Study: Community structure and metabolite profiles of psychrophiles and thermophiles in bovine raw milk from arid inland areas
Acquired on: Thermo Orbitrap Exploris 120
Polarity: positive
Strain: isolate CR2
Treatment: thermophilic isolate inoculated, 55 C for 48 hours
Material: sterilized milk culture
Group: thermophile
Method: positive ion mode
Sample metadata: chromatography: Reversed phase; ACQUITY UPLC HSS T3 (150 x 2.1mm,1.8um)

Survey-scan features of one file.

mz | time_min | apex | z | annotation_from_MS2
179.1069 | 5.83 | 2.5e6 | 1 | C11H15O2+
124.0870 | 5.84 | 2.5e6 | - | C6H10N3+
437.1940 | 5.86 | 2.0e7 | 1 |
460.2701 | 5.86 | 8.3e6 | 1 | C26H38NO6+
432.2387 | 5.86 | 7.1e6 | 1 |
111.0203 | 5.86 | 3.2e6 | 1 |
846.4436 | 5.86 | 7.0e5 | 1 |
415.2121 | 5.86 | 2.1e7 | 1 |
851.3986 | 5.86 | 2.6e6 | 1 |
111.5193 | 5.86 | 2.3e6 | - |
453.1680 | 5.86 | 1.1e6 | 1 |
766.5231 | 5.86 | 8.0e5 | 1 |
330.3372 | 5.87 | 3.0e7 | 1 | C20H44NO2+
374.3634 | 5.88 | 1.8e6 | 1 |
346.3321 | 5.89 | 8.8e5 | 1 |
286.3108 | 5.90 | 2.4e6 | 1 | C18H40NO+
666.4347 | 5.90 | 1.2e6 | - |
256.2275 | 5.90 | 8.9e5 | 1 | C15H30NO2+
323.1470 | 5.91 | 1.2e6 | 1 |
376.3140 | 5.94 | 1.2e6 | 2 |
242.2846 | 5.95 | 7.4e5 | 1 | C16H36N+
303.1344 | 5.96 | 7.0e5 | 1 | C16H19N2O4+
407.2334 | 5.97 | 7.1e5 | - |
415.2121 | 5.97 | 3.2e6 | 1 |
238.2169 | 5.97 | 6.2e5 | 1 | C15H28NO+
344.3164 | 5.98 | 8.0e5 | 1 |
493.2816 | 5.99 | 7.5e6 | 1 |
515.2633 | 5.99 | 4.1e6 | 1 |
308.1529 | 5.99 | 7.5e5 | 1 | C16H22ClN3O [M+H]+
256.3003 | 6.01 | 1.4e6 | 1 | C17H38N+
376.3140 | 6.02 | 3.2e6 | 2 |
751.6200 | 6.02 | 9.2e5 | 1 |
293.2116 | 6.04 | 7.7e5 | 1 | C18H29O3+
424.2129 | 6.04 | 6.1e5 | 1 |
482.3249 | 6.04 | 2.6e6 | 1 |
124.0870 | 6.07 | 3.1e6 | - | C6H10N3+
270.3160 | 6.08 | 9.5e5 | 1 | C18H40N+
177.1276 | 6.09 | 1.5e6 | 1 | C12H17O+
478.3222 | 6.10 | 2.5e6 | 1 |
193.1226 | 6.10 | 6.0e5 | 1 | C12H17O2+
195.1018 | 6.11 | 1.1e7 | 1 |
167.0705 | 6.11 | 3.8e6 | 1 |
409.2491 | 6.11 | 7.8e5 | - |
277.2166 | 6.13 | 3.2e6 | 1 | C18H29O2+
860.4693 | 6.17 | 1.9e6 | 1 |
838.4871 | 6.18 | 1.2e6 | 1 |
835.5339 | 6.20 | 6.1e5 | - |
358.3685 | 6.20 | 5.0e7 | 1 | C22H48NO2+
440.4104 | 6.21 | 1.7e7 | 1 | C27H54NO3+
402.3946 | 6.21 | 2.3e6 | 1 |
484.4366 | 6.21 | 1.1e6 | 1 |
374.3633 | 6.23 | 8.1e5 | - |
314.3423 | 6.24 | 3.0e6 | 1 |
110.0201 | 6.24 | 9.9e5 | - |
251.2009 | 6.24 | 5.8e5 | 1 | C16H27O2+
124.0871 | 6.24 | 4.2e6 | - | C6H10N3+
537.3040 | 6.25 | 1.1e6 | 1 |
353.2693 | 6.25 | 6.8e5 | 1 | C21H37O4+
446.4032 | 6.26 | 6.9e5 | 1 |
306.2432 | 6.26 | 6.4e5 | 1 | C19H32NO2+
124.0871 | 6.27 | 4.3e6 | - | C6H10N3+
394.1656 | 6.28 | 1.1e6 | 1 | C23H24NO5+
253.1802 | 6.28 | 3.4e6 | 1 | C15H25O3+
197.1175 | 6.28 | 6.8e5 | 1 | C11H17O3+
111.0203 | 6.29 | 1.5e6 | - |
342.3370 | 6.29 | 6.2e5 | 1 |
200.2012 | 6.29 | 1.8e6 | 1 |
406.0724 | 6.30 | 1.1e6 | 1 |
447.0998 | 6.30 | 1.0e6 | 1 |
429.0895 | 6.30 | 8.0e5 | 1 |
270.3159 | 6.31 | 2.1e6 | 1 | C18H40N+
540.4265 | 6.32 | 3.9e6 | 1 | C31H58NO6+
908.4694 | 6.33 | 2.4e6 | 1 |
886.4874 | 6.33 | 1.6e6 | 1 |
338.3635 | 6.34 | 1.2e6 | - |
315.1959 | 6.34 | 1.1e6 | 1 | 1,4a-dimethyl-9-oxo-7-propan-2-yl-3,4,10,10a-tetrahydro-2H-phenanthrene-1-carboxylic acid, C20H26O3 [M+H]+
338.3151 | 6.35 | 1.4e6 | 1 |
338.3212 | 6.35 | 1.0e6 | - |
284.3315 | 6.36 | 1.1e7 | 1 |
339.3454 | 6.36 | 4.8e7 | 1 |
816.2810 | 6.37 | 2.6e6 | 1 |
821.2364 | 6.37 | 1.8e6 | 1 |
459.3564 | 6.37 | 7.4e5 | 1 |
110.0201 | 6.37 | 1.9e6 | - |
338.3423 | 6.38 | 2.0e8 | - | C22H44NO+
321.3157 | 6.38 | 2.0e6 | - | C22H41O+
334.2752 | 6.38 | 9.6e5 | 1 |
124.0871 | 6.40 | 6.3e6 | - | C6H10N3+
476.2985 | 6.40 | 1.0e6 | 1 |
279.2320 | 6.40 | 6.5e5 | - | C18H31O2+
409.2018 | 6.41 | 1.6e6 | 1 |
298.3472 | 6.42 | 8.7e6 | 1 | C20H44N+
308.1288 | 6.43 | 1.6e6 | 1 | C19H18NO3+
223.9887 | 6.43 | 1.2e6 | - |
760.5807 | 6.43 | 6.5e5 | - |
312.3625 | 6.44 | 1.2e6 | 1 |
813.6850 | 6.44 | 7.4e5 | - | SM 42:2;O2, C47H93N2O6P [M+H]+
342.3367 | 6.47 | 1.2e6 | - |
629.3820 | 6.47 | 8.4e5 | - |
284.2951 | 6.48 | 5.1e8 | 1 |
